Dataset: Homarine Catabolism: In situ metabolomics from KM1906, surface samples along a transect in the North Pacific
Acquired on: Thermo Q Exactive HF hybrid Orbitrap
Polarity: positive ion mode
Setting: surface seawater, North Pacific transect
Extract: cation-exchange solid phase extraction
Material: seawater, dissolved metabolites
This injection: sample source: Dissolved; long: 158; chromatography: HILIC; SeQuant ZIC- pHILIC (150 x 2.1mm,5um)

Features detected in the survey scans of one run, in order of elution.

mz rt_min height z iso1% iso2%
214.984 17.61 1.9e4 - - -
208.935 17.63 2.9e4 - - -
127.112 17.63 1.8e4 - - -
107.967 17.63 1.7e4 - - -
77.039 17.66 3.0e4 - - -
173.081 17.66 1.5e4 - - -
179.010 17.69 1.5e4 - - -
165.068 17.69 1.5e4 - - -
125.108 17.72 1.6e4 - - -
157.122 17.72 1.5e4 - - -
369.861 17.74 2.8e4 - - -
640.786 17.74 2.5e4 - - -
209.154 17.74 1.6e4 - - -
384.829 17.75 3.5e4 - - -
425.856 17.75 2.8e4 - - -
562.809 17.75 2.7e4 - - -
325.885 17.75 1.8e4 - - -
261.143 17.75 1.5e4 - - -
522.817 17.75 1.5e4 - - -
322.826 17.77 3.9e4 - - -
480.818 17.77 3.0e4 - - -
363.844 17.77 2.7e4 - - -
544.799 17.77 2.3e4 - - -
539.843 17.77 1.8e4 - - -
368.827 17.77 1.5e4 - - -
344.929 17.79 3.3e4 - - -
520.355 17.79 2.9e4 - - -
130.065 17.79 1.8e4 - - -
195.088 17.79 1.8e4 - - -
178.123 17.79 1.7e4 - - -
516.863 17.80 3.3e4 - - -
381.854 17.80 3.2e4 - - -
403.874 17.80 1.9e4 - - -
337.890 17.80 1.7e4 - - -
447.826 17.80 1.5e4 - - -
226.180 17.82 6.7e4 - - -
569.827 17.82 4.1e4 - - -
808.632 17.82 2.7e4 - - -
576.805 17.82 2.6e4 - - -
400.899 17.82 2.2e4 - - -
211.097 17.82 2.1e4 - - -
227.435 17.82 1.9e4 - - -
276.964 17.82 1.9e4 - - -
359.872 17.82 1.9e4 - - -
93.070 17.82 1.6e4 - - -
781.695 17.83 5.8e4 - - -
298.959 17.83 5.7e4 - - -
597.791 17.83 5.3e4 - - -
547.845 17.83 4.9e4 - - -
602.746 17.83 4.9e4 1 56 -
592.836 17.83 3.8e4 - - -
77.039 17.83 3.4e4 - - -
574.825 17.83 2.6e4 - - -
211.170 17.83 1.7e4 - - -
382.889 17.85 6.3e4 - - -
278.862 17.85 6.1e4 - - -
798.721 17.85 6.0e4 - - -
341.862 17.85 5.3e4 - - -
771.784 17.85 4.9e4 - - -
788.811 17.85 4.3e4 - - -
803.677 17.85 4.3e4 - - -
319.880 17.85 3.9e4 - - -
357.892 17.85 3.6e4 - - -
581.761 17.85 3.5e4 - - -
624.729 17.85 2.9e4 1 45 -
535.781 17.85 2.8e4 - - -
302.990 17.85 2.6e4 - - -
759.713 17.85 2.5e4 - - -
557.762 17.85 1.9e4 - - -
764.669 17.85 1.9e4 - - -
439.884 17.85 1.8e4 - - -
252.144 17.85 1.7e4 - - -
197.154 17.85 1.6e4 - - -
232.114 17.85 1.5e4 - - -
127.087 17.85 1.5e4 - - -
793.766 17.86 7.2e4 - - -
754.758 17.86 6.4e4 - - -
264.893 17.86 4.1e4 - - -
366.911 17.86 3.0e4 - - -
258.930 17.86 3.0e4 - - -
590.715 17.86 2.9e4 - - -
531.885 17.86 2.6e4 - - -
521.818 17.86 2.5e4 - - -
540.740 17.86 2.3e4 - - -
579.781 17.86 2.1e4 - - -
830.613 17.86 1.7e4 - - -
300.844 17.88 7.4e4 - - -
542.890 17.88 5.7e4 - - -
352.937 17.88 2.9e4 - - -
423.915 17.88 2.2e4 - - -
591.809 17.88 2.0e4 - - -
104.107 17.88 2.0e4 - - -
404.871 17.88 2.0e4 - - -
320.929 17.88 1.7e4 - - -
195.122 17.88 1.7e4 - - -
166.050 17.88 1.7e4 - - -
786.651 17.89 2.4e4 - - -
490.894 17.89 1.9e4 - - -
153.127 17.89 1.7e4 - - -
229.199 17.89 1.6e4 - - -
568.734 17.91 6.9e4 - - -
517.861 17.91 2.3e4 - - -
185.154 17.91 1.9e4 - - -
562.721 17.93 2.4e4 - - -
286.874 17.93 2.2e4 - - -
447.826 17.93 1.7e4 - - -
230.175 17.93 1.6e4 - - -
157.122 17.93 1.5e4 - - -
139.075 17.96 1.9e4 - - -
189.113 17.96 1.7e4 - - -
344.808 17.96 1.6e4 - - -
495.849 17.96 1.5e4 - - -
662.769 17.97 1.9e4 - - -
584.791 17.99 2.2e4 - - -
84.058 18.02 1.8e4 - - -
412.816 18.02 1.6e4 - - -
266.915 18.05 1.5e4 - - -
121.101 18.07 2.0e4 - - -
124.041 18.11 1.6e4 - - -
77.039 18.13 3.5e4 - - -
150.091 18.13 1.5e4 - - -
391.961 18.15 7.7e4 - - -
474.894 18.15 5.9e4 - - -
139.988 18.15 3.0e4 - - -
552.871 18.15 2.0e4 - - -
100.051 18.15 1.8e4 - - -
135.067 18.15 1.6e4 - - -
164.971 18.15 1.5e4 - - -
357.973 18.16 1.7e4 - - -
418.894 18.16 1.6e4 - - -
404.859 18.18 1.6e4 - - -
380.897 18.18 1.5e4 - - -
125.108 18.19 1.6e4 - - -
313.996 18.21 2.1e4 - - -
340.268 18.21 1.9e4 - - -
93.070 18.26 1.7e4 - - -
252.046 18.26 1.5e4 - - -
390.964 18.29 2.3e4 - - -
387.913 18.29 1.9e4 - - -
462.147 18.29 1.7e4 - - -
159.149 18.29 1.7e4 - - -
420.832 18.30 2.1e4 - - -
484.836 18.32 2.3e4 - - -
111.039 18.32 1.5e4 - - -
464.796 18.32 1.5e4 - - -
408.801 18.34 4.3e4 - - -
462.854 18.34 2.3e4 - - -
430.783 18.34 2.0e4 - - -
339.903 18.34 1.6e4 - - -
77.039 18.35 3.0e4 - - -
442.814 18.35 2.5e4 - - -
415.877 18.35 2.0e4 - - -
249.185 18.35 1.8e4 - - -
437.859 18.35 1.7e4 - - -
365.931 18.35 1.7e4 - - -
105.070 18.35 1.5e4 - - -
399.846 18.37 2.1e4 - - -
148.112 18.37 1.9e4 - - -
421.828 18.37 1.8e4 - - -
421.873 18.37 1.6e4 - - -
117.103 18.40 1.6e4 - - -
61.049 18.41 1.8e4 - - -
210.930 18.41 1.6e4 - - -
72.045 18.43 1.6e4 - - -
356.280 18.43 1.5e4 - - -
393.958 18.43 1.5e4 - - -
395.920 18.45 3.5e4 - - -
124.041 18.45 1.9e4 - - -
123.081 18.45 1.6e4 - - -
180.982 18.45 1.5e4 - - -
239.932 18.48 1.5e4 - - -
460.855 18.48 1.5e4 - - -
173.081 18.49 1.5e4 - - -
435.951 18.49 1.5e4 - - -
127.087 18.51 1.7e4 - - -
469.938 18.54 3.3e4 - - -
279.903 18.54 2.1e4 - - -
367.094 18.54 1.6e4 - - -
304.900 18.56 3.3e4 - - -
124.041 18.56 2.0e4 - - -
323.910 18.60 1.7e4 - - -
227.437 18.62 1.6e4 - - -
314.886 18.62 1.5e4 - - -
175.119 18.65 2.6e4 - - -
207.018 18.65 2.0e4 - - -
86.097 18.65 1.8e4 - - -
137.057 18.65 1.7e4 - - -
70.041 18.65 1.5e4 - - -
97.051 18.68 1.9e4 - - -
209.154 18.68 1.8e4 - - -
574.853 18.68 1.5e4 - - -
261.143 18.70 1.7e4 - - -
480.858 18.70 1.6e4 - - -
144.081 18.70 1.5e4 - - -
202.144 18.71 1.7e4 - - -
77.039 18.73 3.2e4 - - -
457.879 18.73 2.6e4 - - -
164.971 18.74 1.9e4 - - -
198.950 18.74 1.6e4 - - -
312.041 18.74 1.5e4 - - -
124.041 18.76 1.9e4 - - -
139.050 18.78 1.5e4 - - -
123.081 18.84 1.8e4 - - -
100.025 18.84 1.5e4 - - -
184.920 18.85 1.5e4 - - -
316.189 18.85 1.5e4 - - -
198.001 18.90 1.6e4 - - -
195.122 18.92 1.6e4 - - -
300.928 18.93 1.9e4 - - -
198.185 18.95 2.2e4 - - -
130.958 18.98 1.9e4 - - -
381.880 18.98 1.7e4 - - -
299.943 18.98 1.5e4 - - -
124.043 18.98 1.5e4 - - -
323.910 19.00 1.8e4 - - -
143.011 19.01 1.6e4 - - -
370.982 19.01 1.5e4 - - -
179.010 19.03 1.8e4 - - -
404.859 19.03 1.7e4 - - -
157.122 19.03 1.7e4 - - -
140.107 19.03 1.5e4 - - -
423.869 19.03 1.5e4 - - -
440.906 19.04 2.0e4 - - -
392.960 19.07 1.9e4 - - -
476.891 19.09 1.5e4 - - -
479.863 19.11 2.6e4 - - -
180.940 19.11 1.6e4 - - -
124.041 19.12 2.3e4 - - -
227.435 19.12 1.6e4 - - -
213.077 19.15 1.7e4 - - -
172.116 19.17 1.6e4 - - -
234.077 19.19 7.0e4 - - -
456.883 19.19 2.2e4 - - -
185.154 19.19 1.9e4 - - -
128.082 19.19 1.6e4 - - -
322.867 19.19 1.6e4 - - -
438.843 19.19 1.5e4 - - -
315.921 19.20 4.1e4 - - -
362.929 19.20 2.1e4 - - -
166.065 19.23 2.4e4 - - -
303.903 19.26 1.7e4 - - -
239.932 19.26 1.6e4 - - -
156.077 19.28 1.7e4 - - -
166.050 19.31 1.9e4 - - -
198.950 19.31 1.5e4 - - -
125.107 19.33 1.5e4 - - -
244.933 19.36 3.0e4 - - -
111.117 19.36 2.1e4 - - -
125.096 19.37 2.5e4 - - -
421.873 19.37 1.8e4 - - -
506.852 19.37 1.7e4 - - -
139.050 19.37 1.5e4 - - -
151.097 19.39 1.9e4 - - -
381.880 19.39 1.8e4 - - -
522.872 19.39 1.6e4 - - -
416.862 19.39 1.5e4 - - -
476.891 19.39 1.5e4 - - -
178.123 19.39 1.5e4 - - -
261.121 19.40 2.1e4 - - -
169.086 19.40 2.0e4 - - -
480.857 19.44 1.7e4 - - -
209.154 19.44 1.5e4 - - -
475.893 19.45 2.0e4 - - -
484.870 19.47 1.7e4 - - -
398.913 19.47 1.7e4 - - -
478.866 19.48 4.9e4 - - -
99.045 19.48 1.6e4 - - -
228.105 19.55 1.8e4 - - -
236.898 19.55 1.6e4 - - -
420.332 19.55 1.6e4 - - -
473.897 19.58 1.9e4 - - -
198.001 19.58 1.5e4 - - -
399.891 19.59 5.5e4 - - -
180.940 19.59 1.6e4 - - -
195.122 19.61 1.5e4 - - -
401.887 19.63 5.0e4 - - -
313.983 19.63 3.1e4 - - -
100.025 19.64 1.6e4 - - -
423.869 19.66 1.5e4 - - -
142.004 19.67 3.1e4 - - -
124.041 19.67 2.3e4 - - -
153.077 19.67 2.1e4 - - -
117.103 19.67 2.0e4 - - -
334.090 19.67 1.7e4 - - -
214.903 19.67 1.5e4 - - -
213.280 19.67 1.5e4 - - -
97.040 19.69 8.0e4 - - -
96.056 19.69 6.8e4 - - -
120.056 19.69 5.3e4 - - -
84.056 19.69 4.7e4 - - -
69.045 19.69 4.7e4 - - -
97.051 19.69 4.7e4 - - -
111.056 19.69 4.6e4 - - -
127.073 19.69 4.0e4 - - -
70.041 19.69 2.9e4 - - -
136.062 19.69 2.8e4 - - -
86.097 19.69 2.6e4 - - -
144.081 19.69 2.2e4 - - -
136.076 19.69 2.1e4 - - -
108.045 19.69 2.1e4 - - -
106.066 19.69 2.0e4 - - -
356.280 19.69 1.8e4 - - -
192.138 19.69 1.7e4 - - -
108.056 19.69 1.5e4 - - -
77.039 19.70 3.9e4 - - -
123.055 19.70 3.9e4 - - -
124.051 19.70 2.4e4 - - -
340.268 19.70 1.9e4 - - -
117.066 19.70 1.5e4 - - -
120.081 19.70 1.5e4 - - -
150.091 19.70 1.5e4 - - -
298.902 19.72 2.9e4 - - -
84.081 19.72 2.1e4 - - -
335.978 19.73 1.8e4 - - -
420.332 19.73 1.8e4 - - -
128.082 19.73 1.5e4 - - -
211.062 19.75 1.6e4 - - -
103.051 19.75 1.5e4 - - -
101.079 19.76 1.6e4 - - -
84.058 19.76 1.6e4 - - -
77.039 19.78 5.0e4 - - -
167.107 19.78 3.6e4 - - -
199.054 19.78 2.7e4 - - -
113.060 19.78 2.4e4 - - -
171.959 19.78 1.8e4 - - -
261.144 19.78 1.7e4 - - -
213.160 19.78 1.7e4 - - -
172.116 19.78 1.6e4 - - -
404.859 19.80 1.7e4 - - -
173.081 19.80 1.6e4 - - -
316.954 19.80 1.6e4 - - -
232.114 19.80 1.6e4 - - -
251.985 19.80 1.5e4 - - -
73.040 19.81 2.9e4 - - -
93.045 19.81 2.2e4 - - -
135.067 19.81 1.9e4 - - -
125.108 19.81 1.5e4 - - -
277.098 19.83 3.9e4 - - -
192.138 19.84 1.6e4 - - -
130.065 19.84 1.5e4 - - -
100.051 19.86 1.8e4 - - -
333.056 19.86 1.7e4 - - -
140.959 19.87 6.5e4 - - -
356.881 19.89 4.4e4 - - -
294.972 19.89 2.5e4 - - -
210.930 19.89 1.8e4 - - -
179.010 19.89 1.7e4 - - -
60.058 19.89 1.7e4 - - -
375.938 19.91 4.3e4 - - -
148.112 19.91 1.9e4 - - -
158.118 19.91 1.5e4 - - -
276.921 19.92 2.1e4 - - -
109.076 19.92 1.7e4 - - -
138.091 19.92 1.5e4 - - -
238.898 19.92 1.5e4 - - -
127.087 19.95 1.7e4 - - -
120.024 19.97 1.5e4 - - -
383.877 19.98 1.6e4 - - -
200.968 20.00 2.3e4 - - -
124.041 20.00 2.0e4 - - -
337.899 20.00 1.5e4 - - -
89.108 20.01 4.7e4 - - -
178.986 20.01 3.3e4 - - -
193.002 20.06 2.3e4 - - -
311.945 20.06 1.8e4 - - -
476.890 20.06 1.6e4 - - -
496.871 20.06 1.5e4 - - -
136.950 20.08 6.4e4 - - -
164.971 20.08 1.9e4 - - -
150.027 20.09 2.6e4 - - -
105.034 20.09 2.5e4 - - -
172.097 20.09 1.6e4 - - -
440.906 20.09 1.5e4 - - -
423.869 20.09 1.5e4 - - -
150.091 20.09 1.5e4 - - -
191.128 20.12 1.8e4 - - -
143.011 20.14 1.6e4 - - -
398.913 20.16 1.7e4 - - -
249.185 20.19 1.6e4 - - -
125.071 20.20 7.7e4 - - -
151.097 20.20 1.8e4 - - -
214.984 20.22 2.2e4 - - -
124.041 20.22 1.9e4 - - -
316.954 20.22 1.7e4 - - -
207.018 20.23 2.1e4 - - -
299.943 20.23 1.8e4 - - -
440.906 20.23 1.5e4 - - -
480.858 20.27 1.7e4 - - -
374.856 20.27 1.5e4 - - -
289.248 20.27 1.5e4 - - -
186.952 20.28 3.6e4 - - -
212.212 20.28 2.2e4 - - -
187.126 20.28 2.0e4 - - -
320.884 20.28 1.7e4 - - -
84.058 20.28 1.6e4 - - -
136.950 20.30 6.9e4 - - -
294.952 20.30 4.8e4 - - -
230.916 20.30 3.4e4 - - -
338.870 20.30 2.5e4 - - -
124.041 20.30 2.3e4 - - -
